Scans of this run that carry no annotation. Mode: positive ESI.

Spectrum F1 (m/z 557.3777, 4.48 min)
#|m/e|I(rel)
1|156.0752|45
2|159.0694|108
3|172.0478|51
4|198.0869|89
5|263.1367|66
6|270.1819|811
7|271.1849|104
8|272.1985|248
9|273.2006|161
10|286.1803|999
11|287.1894|135
12|288.1948|248
13|289.1793|47
14|311.2386|45
15|360.1801|57
16|379.9644|47
17|440.2303|47
18|554.2774|66

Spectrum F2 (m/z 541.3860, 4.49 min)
#|m/e|I(rel)
1|114.0957|46
2|184.0727|32
3|200.0400|36
4|202.1188|38
5|206.9909|36
6|215.0045|49
7|249.0614|41
8|270.1831|999
9|271.1855|224
10|272.1991|869
11|273.2051|64
12|274.2045|30
13|286.1707|60
14|296.0124|32
15|315.1981|36
16|328.9588|45
17|380.8595|42
18|511.7856|33

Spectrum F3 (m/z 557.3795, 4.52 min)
#|m/e|I(rel)
1|184.0724|38
2|185.0934|40
3|212.1073|50
4|263.1388|118
5|270.1849|999
6|271.1853|135
7|271.2945|37
8|272.2020|633
9|273.2031|49
10|274.1788|47
11|284.1897|49
12|286.1823|441
13|287.1859|155
14|288.1968|517
15|289.1950|112
16|343.2137|40
17|360.1868|37
18|554.2015|34

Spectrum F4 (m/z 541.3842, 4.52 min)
#|m/e|I(rel)
1|172.0779|51
2|185.0832|31
3|270.1859|999
4|271.1876|141
5|272.2004|405
6|273.2095|63

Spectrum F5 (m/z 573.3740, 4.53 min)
#|m/e|I(rel)
1|172.0809|68
2|189.1310|63
3|199.1032|66
4|234.1322|61
5|272.2036|55
6|273.1982|58
7|277.1314|63
8|285.2115|68
9|286.1825|999
10|287.1957|108
11|288.1981|391
12|289.1866|55
13|299.2118|68
14|312.1946|55
15|383.1637|88
16|391.1780|55
17|401.0731|68
18|419.1827|61

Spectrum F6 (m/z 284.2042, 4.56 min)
#|m/e|I(rel)
1|159.0658|743
2|160.0721|114
3|162.0523|101
4|172.0743|166
5|174.0573|133
6|175.0602|396
7|183.0664|234
8|184.0751|564
9|185.0820|154
10|186.0588|298
11|188.0664|172
12|198.0901|999
13|199.0940|112
14|202.0855|101
15|212.1097|135
16|226.1198|157
17|240.1328|106
18|268.1711|103

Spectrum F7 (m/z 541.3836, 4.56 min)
#|m/e|I(rel)
1|185.0756|23
2|209.0916|27
3|270.1843|999
4|271.1865|148
5|272.1987|901
6|273.2031|112
7|362.0397|25
8|364.2747|24
9|389.0499|24
10|429.7668|28
11|432.0824|22

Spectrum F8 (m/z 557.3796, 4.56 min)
#|m/e|I(rel)
1|81.0722|34
2|107.9642|34
3|159.0640|39
4|160.0736|52
5|171.1539|38
6|186.0926|63
7|198.1149|39
8|270.1841|870
9|271.1872|198
10|272.1996|999
11|273.2091|102
12|285.8035|43
13|285.9867|50
14|286.1732|159
15|288.1953|709
16|289.1959|120
17|341.3972|52
18|398.1802|55

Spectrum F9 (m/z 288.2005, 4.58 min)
#|m/e|I(rel)
1|158.0610|42
2|159.0680|562
3|160.0694|57
4|162.0548|105
5|172.0754|110
6|173.0820|25
7|175.0642|83
8|176.0714|12
9|184.0795|11
10|186.0904|160
11|187.0930|20
12|188.0728|24
13|198.0918|20
14|200.1050|25
15|214.1234|18
16|270.1829|36
17|286.1785|50
18|288.1967|999

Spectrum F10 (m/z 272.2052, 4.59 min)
#|m/e|I(rel)
1|130.0690|12
2|145.0559|9
3|158.0593|12
4|159.0684|361
5|160.0742|43
6|168.0807|34
7|169.0851|9
8|172.0763|204
9|173.0796|47
10|184.0759|251
11|185.0824|166
12|186.0892|55
13|187.0963|17
14|198.0915|20
15|270.1865|396
16|272.2024|999

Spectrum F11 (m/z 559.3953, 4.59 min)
#|m/e|I(rel)
1|186.1190|39
2|217.1170|33
3|270.1859|615
4|271.1857|236
5|272.2010|522
6|273.2045|160
7|273.2931|35
8|286.1881|68
9|288.1953|999
10|289.2110|50
11|290.1988|55
12|292.1644|50
13|292.2407|45
14|347.1867|37
15|431.1826|42
16|480.1617|46
17|514.2682|47
18|557.3181|55

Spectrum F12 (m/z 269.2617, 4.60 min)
#|m/e|I(rel)
1|144.0695|32
2|156.0830|26
3|158.0588|36
4|159.0671|783
5|160.0729|55
6|168.0796|118
7|170.0687|30
8|172.0768|379
9|173.0825|67
10|183.0676|20
11|184.0759|999
12|185.0825|467
13|186.0904|146
14|198.0881|73
15|199.1047|60
16|214.1173|26

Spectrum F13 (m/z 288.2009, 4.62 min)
#|m/e|I(rel)
1|144.0456|16
2|147.0677|17
3|158.0594|59
4|159.0681|466
5|160.0709|50
6|162.0548|136
7|172.0759|124
8|173.0805|26
9|175.0636|90
10|176.0690|20
11|186.0902|180
12|187.0939|31
13|188.0700|32
14|200.1094|14
15|214.1219|24
16|270.1846|34
17|286.1789|26
18|288.1975|999

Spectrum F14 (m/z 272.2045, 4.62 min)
#|m/e|I(rel)
1|91.0548|54
2|145.0508|85
3|146.0600|60
4|158.0645|69
5|159.0678|999
6|160.0710|191
7|161.0836|70
8|168.0857|116
9|172.0741|593
10|173.0838|220
11|174.0600|73
12|184.0760|884
13|185.0816|486
14|186.0891|244
15|198.0894|167
16|199.0988|51
17|200.1029|123
18|270.1854|909

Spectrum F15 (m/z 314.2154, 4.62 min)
#|m/e|I(rel)
1|144.0455|154
2|158.0613|167
3|159.0665|728
4|162.0540|235
5|172.0750|542
6|175.0622|255
7|176.0730|218
8|184.0753|385
9|185.0833|83
10|186.0868|117
11|188.0711|91
12|198.0899|152
13|202.0824|141
14|210.0928|84
15|212.1050|117
16|296.1988|119
17|312.1917|96
18|314.2117|999

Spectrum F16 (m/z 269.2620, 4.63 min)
#|m/e|I(rel)
1|130.0631|62
2|137.0338|51
3|145.0493|45
4|159.0689|377
5|160.0700|54
6|168.0835|72
7|172.0745|256
8|173.0821|40
9|183.0708|40
10|184.0752|999
11|185.0808|649
12|186.0858|217
13|187.0913|44
14|198.0866|192
15|210.0794|44
16|214.1267|42
17|232.9538|52
18|240.0999|45

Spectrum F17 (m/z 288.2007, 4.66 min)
#|m/e|I(rel)
1|144.0442|17
2|146.0594|19
3|158.0602|33
4|159.0690|571
5|160.0724|62
6|162.0550|113
7|172.0756|143
8|173.0810|29
9|175.0624|122
10|176.0706|29
11|186.0905|177
12|187.0958|18
13|188.0744|37
14|200.1077|14
15|214.1238|20
16|270.1852|27
17|286.1818|48
18|288.1974|999

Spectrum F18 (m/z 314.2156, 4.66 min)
#|m/e|I(rel)
1|158.0614|285
2|159.0677|904
3|160.0728|328
4|162.0547|277
5|172.0753|999
6|174.0517|269
7|175.0661|361
8|183.0675|185
9|184.0765|429
10|185.0898|160
11|186.0842|174
12|188.0706|350
13|196.0740|318
14|198.0915|236
15|202.0844|204
16|210.0968|212
17|216.1039|282
18|296.2015|163

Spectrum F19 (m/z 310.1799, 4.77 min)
#|m/e|I(rel)
1|143.0753|61
2|156.0828|149
3|158.0584|197
4|159.0665|590
5|160.0695|68
6|162.0587|154
7|183.0657|188
8|184.0737|999
9|185.0827|307
10|186.0926|111
11|188.0717|179
12|196.0769|273
13|210.0954|68
14|212.1071|72
15|240.1192|66
16|284.2002|70
17|296.1957|77
18|305.1282|63

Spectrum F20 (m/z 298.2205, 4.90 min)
#|m/e|I(rel)
1|95.0882|25
2|146.0597|28
3|158.0538|31
4|159.0682|255
5|160.0748|42
6|162.0503|32
7|172.0760|154
8|173.0810|49
9|184.0753|186
10|185.0810|116
11|186.0827|55
12|198.0907|33
13|210.0891|78
14|211.0989|59
15|212.1076|57
16|255.9486|24
17|296.2051|86
18|298.2179|999

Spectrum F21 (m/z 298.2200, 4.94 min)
#|m/e|I(rel)
1|145.0478|37
2|159.0690|283
3|161.0677|23
4|172.0776|285
5|172.1615|26
6|173.0767|85
7|183.0658|39
8|184.0748|251
9|185.0873|107
10|186.0892|68
11|187.0919|31
12|196.0731|29
13|198.0950|66
14|199.0947|72
15|210.0890|52
16|212.1040|59
17|296.2005|111
18|298.2184|999

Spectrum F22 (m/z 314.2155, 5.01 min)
#|m/e|I(rel)
1|146.0584|83
2|147.0660|65
3|158.0578|92
4|159.0661|215
5|162.0552|139
6|172.0751|206
7|174.0548|70
8|175.0633|430
9|176.0683|81
10|183.0643|72
11|184.0756|147
12|185.0827|62
13|188.0699|288
14|189.0743|72
15|198.0921|160
16|202.0851|64
17|312.2280|192
18|314.2111|999

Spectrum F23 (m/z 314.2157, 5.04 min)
#|m/e|I(rel)
1|146.0596|223
2|159.0679|415
3|160.0731|89
4|162.0539|112
5|172.0750|159
6|174.0565|88
7|175.0625|297
8|176.0698|85
9|184.0760|238
10|185.0790|82
11|186.0876|68
12|188.0697|278
13|189.0752|81
14|198.0911|145
15|212.1062|82
16|268.1748|57
17|312.2320|176
18|314.2116|999

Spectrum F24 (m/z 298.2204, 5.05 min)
#|m/e|I(rel)
1|130.0662|51
2|131.0786|51
3|158.0631|107
4|159.0707|734
5|160.0699|164
6|168.0800|101
7|170.0597|62
8|172.0730|775
9|173.0797|355
10|180.0816|66
11|184.0756|999
12|185.0820|584
13|186.0892|207
14|196.0777|78
15|198.0891|201
16|219.1738|62
17|271.1370|70
18|296.2108|64

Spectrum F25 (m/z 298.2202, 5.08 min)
#|m/e|I(rel)
1|70.0760|13
2|130.0666|12
3|145.0648|11
4|146.0568|19
5|159.0678|573
6|160.0713|48
7|168.0786|68
8|172.0746|375
9|173.0808|58
10|184.0769|434
11|185.0827|236
12|186.0882|101
13|189.0885|14
14|196.0751|13
15|198.0915|75
16|214.1052|13
17|298.2169|999

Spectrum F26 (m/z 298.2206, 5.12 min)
#|m/e|I(rel)
1|145.0558|9
2|159.0682|317
3|160.0718|24
4|168.0847|44
5|172.0766|199
6|173.0846|48
7|183.0676|8
8|184.0755|388
9|185.0821|211
10|186.0889|91
11|187.0947|9
12|196.0735|8
13|198.0903|40
14|199.0974|12
15|205.1114|9
16|242.1521|9
17|298.2184|999

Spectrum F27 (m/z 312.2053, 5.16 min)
#|m/e|I(rel)
1|146.0602|294
2|159.0690|669
3|160.0721|226
4|172.0776|222
5|174.0528|234
6|175.0591|302
7|176.0729|270
8|182.0980|242
9|183.0669|201
10|184.0749|999
11|185.0811|230
12|186.0552|205
13|189.0703|218
14|198.0947|419
15|199.0953|367
16|212.1015|242
17|254.1575|254
18|312.2029|431

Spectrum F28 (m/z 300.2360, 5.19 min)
#|m/e|I(rel)
1|130.0665|33
2|159.0686|425
3|160.0758|82
4|161.0756|34
5|172.0763|268
6|173.0818|80
7|177.0433|36
8|184.0746|393
9|185.0826|250
10|186.0921|77
11|187.0836|33
12|189.0087|23
13|198.0954|67
14|199.1035|25
15|214.1176|31
16|228.1409|30
17|242.1503|28
18|298.2162|999

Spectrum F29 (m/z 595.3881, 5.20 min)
#|m/e|I(rel)
1|117.0213|774
2|227.1438|999
3|243.1121|645
4|263.1575|838
5|300.2276|935
6|301.1229|903
7|301.2335|935
8|316.2289|709
9|316.3309|677
10|331.1707|677
11|338.2609|806
12|388.7870|806
13|509.2598|419

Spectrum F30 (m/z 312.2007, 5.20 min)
#|m/e|I(rel)
1|146.0576|619
2|158.0563|507
3|159.0673|999
4|172.0812|745
5|174.0580|682
6|175.0658|983
7|176.0589|262
8|183.1055|278
9|184.0727|682
10|188.0737|602
11|189.0760|380
12|194.0810|325
13|198.0932|484
14|202.0736|428
15|214.1176|262
16|219.1743|278
17|221.0657|270
18|312.2053|761

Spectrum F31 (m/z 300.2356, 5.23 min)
#|m/e|I(rel)
1|130.0590|29
2|145.0492|40
3|159.0664|452
4|172.0752|91
5|173.0858|46
6|175.0610|70
7|183.0707|32
8|184.0762|216
9|185.0856|40
10|186.0850|122
11|188.0632|29
12|198.0959|36
13|200.0641|44
14|225.0828|49
15|238.1679|38
16|269.2094|38
17|298.2174|384
18|300.2320|999

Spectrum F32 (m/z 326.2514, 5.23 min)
#|m/e|I(rel)
1|140.1402|48
2|159.0673|239
3|160.0700|68
4|168.0744|44
5|172.0753|360
6|173.0831|67
7|184.0750|229
8|185.0816|102
9|186.0945|68
10|198.0953|176
11|199.1029|105
12|200.1028|110
13|210.0885|82
14|212.1021|51
15|225.1138|68
16|244.1265|45
17|324.2336|589
18|326.2466|999

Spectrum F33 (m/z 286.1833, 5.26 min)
#|m/e|I(rel)
1|134.0581|117
2|146.0534|222
3|160.0819|117
4|172.0765|164
5|173.0774|124
6|174.0524|365
7|175.0635|999
8|183.0655|142
9|184.0724|124
10|186.0548|966
11|187.0644|117
12|188.0732|324
13|189.0809|193
14|198.0882|189
15|201.0778|146
16|214.1200|128
17|215.0883|128
18|270.1514|138

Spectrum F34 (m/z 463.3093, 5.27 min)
#|m/e|I(rel)
1|125.1132|47
2|279.9292|59
3|319.2620|57
4|337.1913|81
5|360.2111|51
6|392.2125|53
7|461.1896|40
8|463.3048|999

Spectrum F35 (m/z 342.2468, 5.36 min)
#|m/e|I(rel)
1|158.0556|60
2|159.0670|525
3|160.0712|78
4|172.0736|192
5|175.0564|92
6|176.0721|75
7|181.0833|57
8|184.0730|185
9|185.0795|64
10|186.0894|110
11|188.0656|143
12|210.0903|75
13|224.0981|92
14|244.1316|89
15|252.1320|69
16|324.2285|119
17|340.2310|70
18|342.2423|999

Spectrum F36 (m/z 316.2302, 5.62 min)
#|m/e|I(rel)
1|111.0794|105
2|132.0437|105
3|147.0706|126
4|159.0674|126
5|171.0708|84
6|175.0621|123
7|176.0657|196
8|186.0495|179
9|188.0688|393
10|189.0611|77
11|214.0987|67
12|246.8931|84
13|299.1569|91
14|313.8712|49
15|314.2108|999

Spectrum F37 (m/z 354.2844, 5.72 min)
#|m/e|I(rel)
1|147.0519|123
2|159.0718|292
3|160.0783|146
4|172.0750|999
5|173.0850|155
6|186.0873|296
7|187.1115|87
8|198.0881|119
9|200.0757|151
10|228.1275|164
11|268.1749|109
12|352.2563|105

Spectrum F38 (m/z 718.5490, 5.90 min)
#|m/e|I(rel)
1|83.0873|89
2|139.1081|113
3|165.1985|116
4|205.1927|86
5|227.1143|79
6|239.2266|131
7|265.2546|162
8|280.2488|82
9|282.2769|302
10|283.2553|116
11|339.2935|107
12|353.9833|98
13|367.1880|92
14|575.4994|226
15|576.4879|113
16|577.5203|999
17|578.5209|434
18|579.5273|174

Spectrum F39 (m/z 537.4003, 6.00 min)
#|m/e|I(rel)
1|129.1084|68
2|181.1696|68
3|197.9715|91
4|331.3092|82
5|475.2435|103
6|537.3949|999

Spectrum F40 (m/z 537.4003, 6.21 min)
#|m/e|I(rel)
1|89.0587|999
2|229.1458|884
3|287.1846|799
4|343.1308|713

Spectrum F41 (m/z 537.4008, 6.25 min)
#|m/e|I(rel)
1|239.2212|999
2|273.2083|867
3|304.1935|683
4|340.3027|500
5|391.9468|605

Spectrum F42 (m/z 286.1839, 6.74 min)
#|m/e|I(rel)
1|132.0365|155
2|145.0418|90
3|146.0568|103
4|158.0616|202
5|159.0651|138
6|170.0554|103
7|172.0812|99
8|175.0608|534
9|176.0642|168
10|186.0565|814
11|187.0596|121
12|188.0773|224
13|189.0753|108
14|198.0885|99
15|200.0699|202
16|226.0883|99
17|227.1246|121
18|286.1843|999

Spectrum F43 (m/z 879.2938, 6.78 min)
#|m/e|I(rel)
1|116.0538|72
2|128.1399|23
3|172.1150|319
4|286.0309|76
5|368.3378|31
6|435.4285|22
7|471.1031|999
8|472.1073|238
9|473.1004|392
10|474.1045|61
11|475.1050|73

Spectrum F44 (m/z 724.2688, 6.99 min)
#|m/e|I(rel)
1|190.0587|44
2|241.1904|66
3|292.9935|38
4|359.0368|55
5|361.0509|53
6|377.0652|50
7|399.0871|103
8|421.0126|49
9|463.1363|41
10|549.2355|41
11|667.2024|140
12|669.2120|91
13|683.2327|999
14|684.2432|290
15|685.2313|556
16|685.4374|633
17|686.2393|160
18|686.4430|178

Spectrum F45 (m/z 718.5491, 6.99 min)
#|m/e|I(rel)
1|95.0821|70
2|97.1059|118
3|109.1000|65
4|137.1385|70
5|159.0998|67
6|165.1704|65
7|183.9949|60
8|213.1394|67
9|239.2379|158
10|251.1784|70
11|265.2424|127
12|282.2836|139
13|555.1934|67
14|563.2123|70
15|575.5189|60
16|576.5217|63
17|577.5150|999
18|578.5185|195

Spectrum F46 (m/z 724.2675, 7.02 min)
#|m/e|I(rel)
1|241.1969|80
2|333.0219|61
3|349.0615|63
4|359.0473|82
5|399.0773|62
6|415.0915|58
7|417.1101|61
8|433.1122|62
9|627.1724|71
10|629.1854|49
11|667.2029|249
12|668.2188|60
13|683.2335|999
14|684.2356|327
15|685.2363|575
16|685.4391|814
17|686.2368|119
18|686.4395|381

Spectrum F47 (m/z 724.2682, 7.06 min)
#|m/e|I(rel)
1|241.1983|63
2|333.0361|110
3|349.0648|67
4|359.0549|81
5|361.0450|67
6|399.0802|93
7|417.1153|63
8|433.1112|67
9|551.3395|61
10|613.1495|63
11|667.2042|92
12|668.2075|82
13|683.2354|999
14|684.2381|345
15|685.2346|547
16|685.4397|965
17|686.2287|85
18|686.4444|299

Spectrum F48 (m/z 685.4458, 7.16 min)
#|m/e|I(rel)
1|70.0652|402
2|265.1875|256
3|301.2218|268
4|441.2465|463
5|496.2586|512
6|538.4096|292
7|552.3198|244
8|609.3960|414
9|643.2947|999
10|644.3141|244
11|645.2953|792
12|645.5082|244
13|664.3976|329

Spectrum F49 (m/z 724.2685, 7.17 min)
#|m/e|I(rel)
1|433.1168|21
2|439.2173|30
3|667.1989|45
4|668.2004|24
5|669.1873|38
6|683.2298|183
7|684.2316|95
8|685.2289|124
9|685.4362|999
10|686.2150|27
11|686.4338|276
12|687.4515|41
13|703.4385|31

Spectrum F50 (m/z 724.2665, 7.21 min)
#|m/e|I(rel)
1|293.9976|21
2|359.0507|22
3|415.0979|28
4|479.8684|20
5|495.2579|24
6|551.3361|32
7|607.3905|24
8|627.1949|21
9|667.2057|30
10|683.2259|149
11|684.2333|59
12|685.2241|58
13|685.4357|999
14|686.4380|305
15|703.4547|21

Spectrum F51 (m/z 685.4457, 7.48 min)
#|m/e|I(rel)
1|117.9888|26
2|288.1912|23
3|321.3277|20
4|359.0397|30
5|382.2297|30
6|440.1987|24
7|617.5156|70
8|683.5285|26
9|685.4381|999

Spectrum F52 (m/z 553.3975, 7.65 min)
#|m/e|I(rel)
1|263.2004|87
2|298.3492|22
3|312.1763|36
4|313.1809|999
5|314.1870|144
6|315.1745|56
7|550.6317|107
8|551.3678|22
9|551.6337|42
10|553.3896|118

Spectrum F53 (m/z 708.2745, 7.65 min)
#|m/e|I(rel)
1|299.0273|65
2|317.0430|73
3|333.0581|102
4|383.0843|92
5|385.0840|53
6|417.1243|56
7|433.1210|99
8|595.1434|91
9|611.1735|55
10|651.2074|203
11|652.2052|65
12|653.2041|84
13|667.2377|999
14|668.2399|442
15|669.2343|514
16|670.2369|129
17|685.2496|63
18|687.2482|52

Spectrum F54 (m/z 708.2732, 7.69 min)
#|m/e|I(rel)
1|299.0201|40
2|315.0428|31
3|317.0407|38
4|333.0546|51
5|335.0603|47
6|383.0797|74
7|399.0873|31
8|415.1127|58
9|433.1150|63
10|651.1996|114
11|652.2075|47
12|653.1977|51
13|667.2409|999
14|668.2456|288
15|669.2293|346
16|670.2353|95
17|685.2407|57
18|687.2393|36

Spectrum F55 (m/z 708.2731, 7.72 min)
#|m/e|I(rel)
1|299.0293|66
2|315.0533|41
3|317.0379|57
4|319.0372|46
5|333.0605|106
6|383.0804|84
7|415.1071|69
8|417.1130|66
9|433.1258|71
10|651.2064|127
11|652.2098|89
12|653.1968|56
13|667.2372|999
14|668.2387|417
15|669.2340|460
16|670.2394|92
17|685.2457|83
18|708.2656|46

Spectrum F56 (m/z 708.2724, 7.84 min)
#|m/e|I(rel)
1|255.1335|78
2|292.9933|75
3|299.0376|87
4|333.0585|93
5|335.0257|96
6|338.2608|102
7|433.1123|108
8|435.1350|84
9|469.3433|96
10|519.1661|96
11|635.1705|90
12|651.2059|189
13|667.2372|999
14|668.2455|348
15|669.2332|696
16|670.2353|237
17|685.2586|96
18|706.4896|132

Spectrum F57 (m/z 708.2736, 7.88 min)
#|m/e|I(rel)
1|260.1557|146
2|285.1674|121
3|299.0234|113
4|335.0419|96
5|343.0590|121
6|383.0376|121
7|385.0987|138
8|399.1057|105
9|401.0845|192
10|415.1065|113
11|435.1146|142
12|465.1662|105
13|613.1687|105
14|614.1553|125
15|651.2180|180
16|667.2366|999
17|668.2426|109
18|669.2329|397

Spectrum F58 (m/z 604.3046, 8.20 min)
#|m/e|I(rel)
1|162.0383|85
2|163.1111|80
3|215.9758|85
4|217.0075|71
5|281.1646|165
6|327.0513|71
7|329.0749|110
8|429.1895|85
9|450.0572|80
10|477.1562|94
11|479.1611|99
12|563.2725|999
13|564.2697|307
14|565.2662|335
15|566.2714|140
16|581.2754|144
17|583.2749|73
18|601.4521|99

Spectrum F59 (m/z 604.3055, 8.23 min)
#|m/e|I(rel)
1|229.1725|47
2|265.1329|56
3|281.1676|286
4|286.1673|50
5|329.0721|110
6|331.0717|48
7|359.1330|47
8|386.2226|47
9|437.1144|47
10|463.1442|94
11|479.1513|53
12|485.3241|58
13|521.2202|50
14|563.2620|999
15|564.2701|358
16|565.2646|392
17|566.2687|103
18|583.2778|89

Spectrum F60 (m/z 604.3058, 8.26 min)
#|m/e|I(rel)
1|154.0182|41
2|195.0482|61
3|215.0118|54
4|281.1648|194
5|329.0757|45
6|373.1626|41
7|401.2181|49
8|415.2243|61
9|457.1431|36
10|465.1404|49
11|477.1555|129
12|479.1551|51
13|497.2778|36
14|563.2659|999
15|564.2699|384
16|565.2635|453
17|566.2592|111
18|581.2640|63

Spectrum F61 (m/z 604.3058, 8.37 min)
#|m/e|I(rel)
1|117.0767|59
2|197.9912|45
3|243.0428|59
4|265.9466|66
5|281.1665|134
6|282.1634|48
7|289.0033|46
8|329.0685|100
9|425.1430|45
10|518.1943|52
11|561.2481|59
12|563.2720|999
13|564.2709|240
14|565.2781|363
15|566.2652|80
16|581.2800|57
17|583.2806|100
18|601.4582|59

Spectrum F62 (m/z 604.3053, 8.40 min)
#|m/e|I(rel)
1|153.0089|93
2|161.0110|119
3|161.1486|97
4|226.9519|148
5|281.1591|370
6|282.1739|251
7|286.1711|97
8|325.0977|90
9|329.0758|370
10|358.2307|110
11|491.1190|126
12|492.1931|100
13|534.7052|148
14|563.2708|999
15|564.2741|528
16|565.2722|735
17|566.2676|216
18|581.2721|184

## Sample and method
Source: Pseudomonas aeruginosa
Instrument: microTOF LC
Study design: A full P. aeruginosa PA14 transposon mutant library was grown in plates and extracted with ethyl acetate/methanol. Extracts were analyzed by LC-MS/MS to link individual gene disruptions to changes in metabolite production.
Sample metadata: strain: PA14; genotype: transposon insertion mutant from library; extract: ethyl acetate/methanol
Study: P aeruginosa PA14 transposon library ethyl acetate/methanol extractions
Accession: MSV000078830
